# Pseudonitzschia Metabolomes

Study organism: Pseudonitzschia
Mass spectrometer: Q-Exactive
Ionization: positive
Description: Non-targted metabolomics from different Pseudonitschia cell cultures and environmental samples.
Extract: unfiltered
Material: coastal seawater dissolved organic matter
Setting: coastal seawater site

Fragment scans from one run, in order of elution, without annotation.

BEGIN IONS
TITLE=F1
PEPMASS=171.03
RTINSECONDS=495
78.9973 11
97.0077 77
120.0237 47
130.0080 57
148.0186 100
END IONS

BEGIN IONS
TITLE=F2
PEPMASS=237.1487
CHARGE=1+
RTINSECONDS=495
83.0494 29
83.0857 34
107.0856 28
109.1013 25
111.0442 30
121.1013 24
149.1327 37
159.1171 26
161.0964 25
177.1277 37
179.1069 75
194.9662 24
195.1382 74
237.1488 100
END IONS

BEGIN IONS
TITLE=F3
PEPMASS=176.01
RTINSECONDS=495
78.9972 4
97.0077 25
106.9920 37
125.0026 100
148.0186 11
158.0031 22
166.0292 10
176.0135 16
END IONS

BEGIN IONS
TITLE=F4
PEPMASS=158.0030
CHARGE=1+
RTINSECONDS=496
78.9972 12
97.0076 46
106.9919 53
125.0024 100
END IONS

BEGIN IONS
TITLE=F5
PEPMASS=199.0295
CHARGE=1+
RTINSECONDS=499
97.0075 19
106.9918 46
125.0024 100
158.0028 47
176.0133 24
END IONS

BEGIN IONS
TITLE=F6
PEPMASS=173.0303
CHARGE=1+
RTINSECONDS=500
99.0033 12
122.0192 69
132.0035 23
150.0142 100
173.0301 4
END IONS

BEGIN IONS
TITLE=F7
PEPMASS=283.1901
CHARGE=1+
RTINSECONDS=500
83.0857 12
85.0650 16
105.0700 12
107.0856 10
119.0857 12
121.1013 65
135.1169 9
145.1013 20
147.1170 100
167.1069 11
181.1225 12
187.1483 15
205.1590 45
223.1697 71
END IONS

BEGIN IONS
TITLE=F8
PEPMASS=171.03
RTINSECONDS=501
78.9972 10
97.0077 75
120.0236 48
130.0080 58
148.0186 100
END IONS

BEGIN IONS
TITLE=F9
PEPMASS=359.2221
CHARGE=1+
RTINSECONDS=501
95.0492 15
105.0700 26
123.0805 20
133.0649 65
133.1013 67
135.1169 16
145.1013 22
151.0756 69
161.0963 53
179.1069 30
189.1276 31
197.1173 22
207.1379 40
341.2117 100
END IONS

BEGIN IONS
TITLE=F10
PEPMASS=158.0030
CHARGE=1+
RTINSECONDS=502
78.9972 13
97.0076 44
106.9919 52
125.0024 100
END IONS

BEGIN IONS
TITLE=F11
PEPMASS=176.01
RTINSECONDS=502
78.9972 5
97.0077 26
106.9920 39
125.0026 100
148.0186 11
158.0030 23
166.0292 10
176.0135 16
END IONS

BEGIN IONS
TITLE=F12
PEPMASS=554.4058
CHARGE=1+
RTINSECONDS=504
95.0858 7
133.1014 4
156.1022 10
184.0738 4
238.1806 7
294.2068 5
312.2165 11
444.3477 6
462.3576 7
480.3688 6
500.3723 5
518.3851 18
536.3958 21
554.4067 100
END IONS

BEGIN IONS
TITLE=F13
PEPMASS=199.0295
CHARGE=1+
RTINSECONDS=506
78.9971 4
97.0075 19
106.9918 46
125.0024 100
158.0028 47
176.0133 24
END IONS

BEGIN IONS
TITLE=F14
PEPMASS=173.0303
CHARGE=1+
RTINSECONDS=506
99.0033 12
122.0192 67
132.0035 23
150.0142 100
173.0301 4
END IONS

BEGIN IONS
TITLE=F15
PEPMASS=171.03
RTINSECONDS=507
78.9972 12
97.0077 76
120.0236 46
130.0080 59
148.0185 100
END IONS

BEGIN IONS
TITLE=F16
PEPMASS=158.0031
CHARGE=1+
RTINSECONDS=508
78.9971 12
97.0075 44
106.9918 52
125.0024 100
END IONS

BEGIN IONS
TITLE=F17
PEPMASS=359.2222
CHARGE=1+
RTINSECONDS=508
105.0700 28
123.0806 22
133.0649 47
133.1013 43
145.1013 48
151.0756 61
161.0963 45
179.1069 28
189.1276 33
197.1173 22
207.1379 36
285.1483 21
341.2117 100
359.2224 71
END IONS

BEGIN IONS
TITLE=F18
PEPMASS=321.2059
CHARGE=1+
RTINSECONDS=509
91.0543 28
105.0700 27
119.0856 32
129.0699 26
131.0857 49
133.1013 33
143.0857 28
145.1013 100
169.1013 40
187.1484 39
211.1486 81
229.1588 75
261.1486 29
321.2062 50
END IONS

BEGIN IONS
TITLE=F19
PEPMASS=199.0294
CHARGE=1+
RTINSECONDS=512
78.9971 4
97.0076 20
106.9919 45
125.0024 100
148.0184 4
158.0029 47
176.0133 26
END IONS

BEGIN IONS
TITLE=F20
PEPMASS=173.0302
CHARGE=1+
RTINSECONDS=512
99.0033 12
122.0192 68
132.0036 22
150.0142 100
173.0302 4
END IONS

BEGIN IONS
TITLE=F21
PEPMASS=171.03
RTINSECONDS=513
78.9972 11
97.0077 79
120.0237 48
130.0080 58
148.0186 100
END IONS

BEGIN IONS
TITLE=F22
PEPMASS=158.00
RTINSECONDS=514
78.9972 12
97.0076 44
106.9919 53
125.0024 100
END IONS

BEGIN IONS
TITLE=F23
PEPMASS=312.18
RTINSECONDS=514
85.1014 7
154.0171 53
232.2274 100
271.1119 4
289.1223 12
END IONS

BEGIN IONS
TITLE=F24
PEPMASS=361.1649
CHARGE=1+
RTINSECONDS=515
197.0966 4
201.0911 6
203.0704 5
215.1071 6
217.0864 7
218.0943 29
225.0913 5
240.1148 6
241.1226 9
243.1017 5
259.1328 7
283.1328 8
301.1434 15
361.1645 100
END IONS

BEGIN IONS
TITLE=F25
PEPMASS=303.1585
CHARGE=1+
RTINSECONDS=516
95.0855 8
109.0650 9
111.0806 9
149.0596 17
151.0757 11
153.0914 8
177.0549 37
195.0654 12
219.1015 10
243.1387 13
261.1486 89
285.1492 9
285.1859 12
303.1586 100
END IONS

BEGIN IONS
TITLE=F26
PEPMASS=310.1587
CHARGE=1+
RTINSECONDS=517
219.1387 5
222.9613 4
269.1332 6
275.2000 5
287.1434 15
293.2101 8
305.1536 100
310.1606 8
END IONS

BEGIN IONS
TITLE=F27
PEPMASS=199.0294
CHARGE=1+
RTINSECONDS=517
78.9971 4
97.0075 19
106.9918 46
125.0024 100
148.0184 4
158.0028 47
176.0133 24
END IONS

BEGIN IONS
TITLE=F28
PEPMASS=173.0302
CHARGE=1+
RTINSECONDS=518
99.0033 12
122.0192 68
132.0036 23
150.0142 100
173.0302 4
END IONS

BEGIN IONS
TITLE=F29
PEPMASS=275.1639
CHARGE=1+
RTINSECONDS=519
84.9599 6
145.1013 4
159.0807 9
197.1328 5
210.9508 22
215.1435 100
228.9615 12
275.1638 13
END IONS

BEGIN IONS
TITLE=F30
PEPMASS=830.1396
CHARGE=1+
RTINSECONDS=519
86.0966 16
104.1071 13
124.9999 10
184.0736 100
END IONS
